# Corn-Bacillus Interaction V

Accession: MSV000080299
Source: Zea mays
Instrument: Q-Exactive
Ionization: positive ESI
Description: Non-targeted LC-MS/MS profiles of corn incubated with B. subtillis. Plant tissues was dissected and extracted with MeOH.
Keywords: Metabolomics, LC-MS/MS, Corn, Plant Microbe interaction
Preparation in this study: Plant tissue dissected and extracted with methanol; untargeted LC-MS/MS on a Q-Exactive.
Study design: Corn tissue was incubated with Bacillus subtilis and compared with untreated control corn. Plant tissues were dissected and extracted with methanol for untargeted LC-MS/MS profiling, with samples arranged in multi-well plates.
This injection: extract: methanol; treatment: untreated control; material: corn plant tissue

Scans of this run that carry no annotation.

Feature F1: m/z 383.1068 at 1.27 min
204.1020;999, 323.0871;977, 338.0881;244, 383.1112;194, 147.0460;177, 185.0444;165, 205.1086;153, 324.0962;142, 136.0631;113, 138.0564;66

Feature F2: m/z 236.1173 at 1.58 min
178.0582;999, 177.0548;430, 179.0626;211, 146.0318;147, 196.0605;95, 213.9228;80, 145.0301;55, 172.9550;41

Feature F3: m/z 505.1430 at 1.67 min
417.1254;999, 160.0370;493, 455.1158;316, 418.1375;309, 385.1074;305, 340.0864;276, 256.0296;117, 89.0608;88, 329.1133;86

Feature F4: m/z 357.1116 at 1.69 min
194.0449;999, 196.0944;609, 166.0503;201, 195.0507;135, 84.0453;122, 130.0515;116, 178.0509;90, 102.0560;56, 86.0971;53, 110.0613;48

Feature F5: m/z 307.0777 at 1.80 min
158.0603;999, 157.0784;867, 175.0870;768, 261.0865;641, 130.0667;520, 185.0423;436, 191.0416;364, 243.0789;193, 147.0455;191, 201.0686;118

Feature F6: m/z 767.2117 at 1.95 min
185.0421;999, 396.0906;850, 410.1059;786, 231.0476;590, 166.0500;365, 380.0954;300, 194.0448;208, 411.1091;170, 203.0525;167, 248.0527;129

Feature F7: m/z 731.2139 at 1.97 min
178.0499;999, 196.0605;263, 194.0448;188, 166.0500;164, 179.0534;103, 150.0550;97, 212.0554;72

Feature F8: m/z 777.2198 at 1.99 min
194.0449;999, 224.0555;939, 166.0500;884, 196.0605;581, 212.0554;393, 242.0659;211, 225.0593;122, 181.0370;113, 195.0484;106, 167.0534;79

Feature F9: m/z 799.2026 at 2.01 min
426.1009;999, 185.0422;816, 231.0477;469, 427.1041;208, 203.0527;181, 396.0902;152, 191.0553;148, 186.0458;65

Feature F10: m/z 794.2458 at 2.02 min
224.0555;999, 196.0604;605, 242.0659;566, 166.0499;194, 194.0448;191, 212.0554;132, 225.0592;128, 181.0369;106, 243.0691;67, 197.0638;61

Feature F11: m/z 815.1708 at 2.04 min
300.0385;999, 515.0614;819, 312.0383;745, 282.0281;740, 294.0284;696, 254.0343;614, 270.0279;590, 185.0423;583, 272.0443;559, 310.0228;541

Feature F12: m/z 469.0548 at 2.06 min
171.0652;999, 234.9901;592, 166.0499;589, 291.9892;406, 158.9741;402, 138.0550;379, 157.0495;328, 249.9801;258, 216.9796;241, 239.9991;216

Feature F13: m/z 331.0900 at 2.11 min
268.0126;999, 84.9598;665, 250.0021;468, 286.0229;314, 208.9997;272, 224.0230;206, 255.0739;203, 134.0212;196, 227.0102;170, 257.0895;141

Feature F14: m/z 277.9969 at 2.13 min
84.9598;999, 102.9703;220, 248.0528;216, 220.0582;109, 120.9808;94, 192.0632;87, 86.0965;61, 277.9966;54

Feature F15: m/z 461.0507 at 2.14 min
84.9598;999, 224.0232;850, 277.9968;736, 240.0179;670, 296.0072;580, 258.0282;499, 242.0335;434, 194.0124;225, 102.9703;217, 212.0229;216

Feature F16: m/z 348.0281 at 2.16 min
209.9848;999, 255.9901;426, 265.9742;406, 239.9959;390, 181.9899;376, 237.9796;230, 307.0005;224, 221.9850;201, 151.9794;164, 212.0008;163

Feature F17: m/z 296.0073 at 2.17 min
84.9598;999, 256.0196;472, 296.0075;231, 200.0298;228, 102.9703;185, 277.9969;114, 274.0299;100, 232.9278;96, 120.9809;80, 246.0352;60

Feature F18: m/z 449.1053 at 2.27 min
449.1052;999, 192.0394;344, 209.0809;319, 224.0556;237, 205.0891;181, 119.0508;166, 167.0724;122, 179.0735;116, 161.0619;116, 191.0731;97

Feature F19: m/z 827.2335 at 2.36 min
409.0981;999, 379.0874;369, 185.0421;348, 231.0475;305, 410.1030;302, 246.0371;273, 440.1163;261, 169.0471;240, 113.0209;172, 157.0472;166

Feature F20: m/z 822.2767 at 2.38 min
196.0605;999, 224.0555;371, 166.0500;310, 256.0815;243, 181.0369;121, 197.0638;106, 225.0621;103, 194.0449;101, 226.0713;67, 153.0546;56

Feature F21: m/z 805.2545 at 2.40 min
166.0500;999, 196.0605;786, 194.0449;253, 224.0559;223, 147.0443;159, 181.0397;112, 226.0745;103, 167.0554;88, 153.0564;82, 197.0652;74

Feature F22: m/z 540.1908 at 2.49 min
209.0809;999, 149.0597;476, 177.0545;466, 181.0862;311, 121.0661;155, 153.0931;141, 93.0343;137, 210.0875;132, 140.0697;59

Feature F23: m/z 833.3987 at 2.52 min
147.0442;999, 833.3982;546, 177.0548;366, 204.1022;342, 112.1121;193, 129.1403;192, 275.1753;139, 203.1181;130, 148.0473;115, 119.0506;82

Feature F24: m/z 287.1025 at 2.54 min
212.0394;999, 189.0366;955, 203.0339;748, 166.0339;296, 180.0312;273, 165.0422;263, 166.0496;207, 240.0179;158, 208.9997;127, 277.0514;120

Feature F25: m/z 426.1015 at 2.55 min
176.0320;999, 426.1010;708, 185.0449;427, 232.9316;267, 84.9608;224, 307.1009;184, 166.0522;175, 338.0905;173, 265.1460;163, 263.1282;89

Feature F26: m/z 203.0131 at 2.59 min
150.0314;999, 141.0260;532, 139.9824;202, 127.0284;134, 147.0442;116, 84.9599;63, 159.0390;62, 162.0076;60, 118.0234;49, 198.0080;47

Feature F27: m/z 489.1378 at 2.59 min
489.1370;999, 232.0710;186, 279.0472;85, 233.0769;75, 166.0525;59, 140.0698;42, 217.0489;16, 459.1306;13, 458.1230;12, 485.7478;12

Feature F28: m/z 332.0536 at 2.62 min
268.0128;999, 84.9599;875, 286.0232;485, 269.0202;140, 102.9715;113, 250.0061;99, 258.0317;44

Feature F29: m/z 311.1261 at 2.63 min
251.1067;999, 137.0598;707, 279.1012;565, 219.0809;485, 187.0754;323, 252.1099;265, 247.0750;246, 191.0857;214, 280.1056;186, 161.0601;159

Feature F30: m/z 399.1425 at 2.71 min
232.0708;999, 399.1422;991, 233.0749;151, 133.0864;105, 89.0607;71, 129.0561;66, 101.0608;55

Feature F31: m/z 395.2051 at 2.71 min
395.2042;999, 120.0810;167, 185.0440;92, 235.0963;43, 233.1176;39, 203.0536;26, 149.8197;25

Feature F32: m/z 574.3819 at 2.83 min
140.0682;999, 117.0912;230, 367.2746;177, 175.1353;48

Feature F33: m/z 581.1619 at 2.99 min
166.0500;999, 138.0548;322, 194.0453;113, 110.0614;104, 167.0533;96, 127.0404;49, 145.0627;48

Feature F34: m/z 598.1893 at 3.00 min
166.0500;999, 138.0550;233, 194.0477;141, 167.0537;80, 89.0607;69, 110.0614;58, 127.0405;49

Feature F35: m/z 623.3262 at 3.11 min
623.3243;999, 461.2720;903, 389.2513;612, 462.2758;262, 551.3044;254, 390.2548;117, 552.3169;85

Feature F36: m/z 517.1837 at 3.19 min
517.1829;999, 366.0376;281, 350.1172;33, 89.0605;21, 471.7772;18, 185.0024;18

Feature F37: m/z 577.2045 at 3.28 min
577.2034;999, 410.1407;194, 392.1283;53, 392.0479;52, 77.9549;43, 411.1413;43, 381.1362;39, 114.8415;35

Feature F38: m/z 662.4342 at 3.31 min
117.0910;999, 175.1330;443, 233.1746;181, 483.3532;117, 115.0768;93, 447.3475;75, 118.0944;68, 291.2162;51, 484.3673;50, 309.2258;45

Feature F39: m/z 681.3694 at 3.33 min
681.3680;999, 519.3145;609, 447.2934;530, 609.3599;219, 520.3275;181, 448.3021;85, 610.3519;56, 254.3145;45, 303.2619;44, 231.1837;40

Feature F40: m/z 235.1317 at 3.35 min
235.1313;999, 196.0606;817, 177.0548;749, 142.1225;526, 136.0529;476, 172.9778;442, 179.1093;345, 178.0521;262, 170.9596;150, 172.9543;142

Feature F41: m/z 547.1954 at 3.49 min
547.1931;999, 147.0441;503, 380.1229;497, 383.1491;260, 381.1323;117, 167.0727;89, 365.1060;86, 148.0493;81, 119.0503;73, 368.1304;43

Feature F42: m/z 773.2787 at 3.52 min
773.2787;999, 453.1509;213, 184.0746;107, 145.0274;57, 454.1613;46, 607.2220;37, 440.1520;36, 126.0314;32, 76.0167;31, 344.9119;31

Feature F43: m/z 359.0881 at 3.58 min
166.0500;999, 194.0448;159, 167.0536;127, 138.0568;68, 206.9321;54, 123.0450;41

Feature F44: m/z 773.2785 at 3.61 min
773.2788;999, 453.1540;399, 145.0277;96, 184.0756;85, 304.2396;72, 303.2350;68, 454.1604;63, 440.1499;50, 134.1062;50, 103.0403;48

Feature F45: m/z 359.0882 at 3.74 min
166.0500;999, 194.0448;139, 167.0535;101, 138.0549;48

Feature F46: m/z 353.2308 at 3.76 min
353.2300;999, 147.0440;180, 230.1439;133, 308.9050;54, 230.1200;19, 124.0877;17, 90.9776;17, 231.1461;17, 119.0503;11, 177.1295;11

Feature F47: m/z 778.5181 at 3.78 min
117.0911;999, 175.1332;451, 184.0735;194, 233.1788;128, 115.0767;127, 447.3568;89, 118.0955;78, 176.1382;45, 597.4978;41

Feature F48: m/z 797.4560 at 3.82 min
797.4507;999, 635.4119;325, 725.4403;316, 563.3880;251, 184.0753;78, 636.4099;69, 564.3842;63, 621.8036;58, 156.1547;55, 166.0383;52

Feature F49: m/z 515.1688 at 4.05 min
131.0492;999, 163.0756;360, 161.0598;360, 185.0572;142, 351.1206;132, 132.0526;104, 103.0553;76, 133.0666;74, 147.0461;70, 105.0705;51

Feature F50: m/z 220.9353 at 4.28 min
90.9767;999, 178.1228;437, 119.0493;395, 163.0392;220, 163.0777;146, 91.0551;102, 135.0461;91, 157.9753;49

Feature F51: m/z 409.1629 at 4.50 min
409.1624;999, 80.9487;74, 90.9773;56, 337.2085;38, 82.9457;33, 319.1996;31, 232.9315;26, 86.0973;21, 290.1788;20, 232.8420;17

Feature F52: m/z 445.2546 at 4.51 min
133.0648;999, 188.1434;657, 105.0700;308, 189.1474;112, 119.0867;48, 377.1347;46

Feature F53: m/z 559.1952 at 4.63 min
161.0599;999, 193.0860;521, 133.0649;222, 191.0734;182, 395.1480;157, 107.0506;156, 215.0680;125, 162.0635;118, 105.0710;108, 559.2018;83

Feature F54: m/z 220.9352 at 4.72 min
90.9767;999, 178.1228;400, 119.0492;363, 163.0390;318, 163.0773;147, 91.0552;100, 135.0453;84, 157.9758;43

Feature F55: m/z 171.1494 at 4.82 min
171.1521;999, 89.0721;769, 150.0166;359, 122.0210;225, 88.9538;185, 83.0867;140, 148.9795;97, 132.0057;64, 149.9429;51, 130.9686;45

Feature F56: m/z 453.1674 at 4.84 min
453.1674;999, 413.2727;11

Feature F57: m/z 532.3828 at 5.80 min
213.0760;999, 269.1385;346, 143.0163;280, 195.0653;260, 167.0707;171, 211.0603;154, 149.0617;142, 214.0797;137, 177.0570;110, 212.0639;100

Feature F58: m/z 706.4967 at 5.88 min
495.2658;999, 607.3911;573, 439.2031;559, 551.3282;532, 663.4536;386, 383.1407;304, 496.2690;257, 608.3943;191, 552.3317;166, 664.4573;128

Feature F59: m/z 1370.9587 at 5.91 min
663.4541;999, 495.2661;908, 607.3915;603, 664.4574;488, 439.2033;476, 551.3284;476, 496.2692;331, 608.3947;278, 552.3319;196, 383.1410;186

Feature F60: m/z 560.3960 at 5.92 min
560.3923;999, 500.3705;143, 388.2459;118, 254.1382;102, 199.0970;100, 236.1283;90, 241.1070;89, 448.2682;83, 197.0808;79, 190.1229;72

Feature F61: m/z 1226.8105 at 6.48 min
259.1690;999, 260.1722;165, 203.1065;131, 219.1781;113, 259.1436;46

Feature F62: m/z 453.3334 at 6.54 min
187.0366;999, 453.3331;231, 188.0404;105

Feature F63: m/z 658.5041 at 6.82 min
658.5020;999, 546.3757;232, 434.2514;96, 547.3806;95, 227.0913;78, 117.0911;48, 146.0938;47, 102.0686;46, 124.0809;33, 416.2482;29

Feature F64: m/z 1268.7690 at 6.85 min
219.1743;999, 1200.7781;547, 1199.7993;319, 1201.7894;291, 220.1809;140, 591.4906;82, 793.5325;75, 779.4703;72, 467.0280;70, 277.9589;70

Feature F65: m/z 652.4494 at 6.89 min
495.2660;999, 282.1339;680, 102.0676;611, 551.3285;588, 124.0806;575, 117.0910;534, 439.2034;507, 496.2686;479, 607.3942;444, 146.0939;418
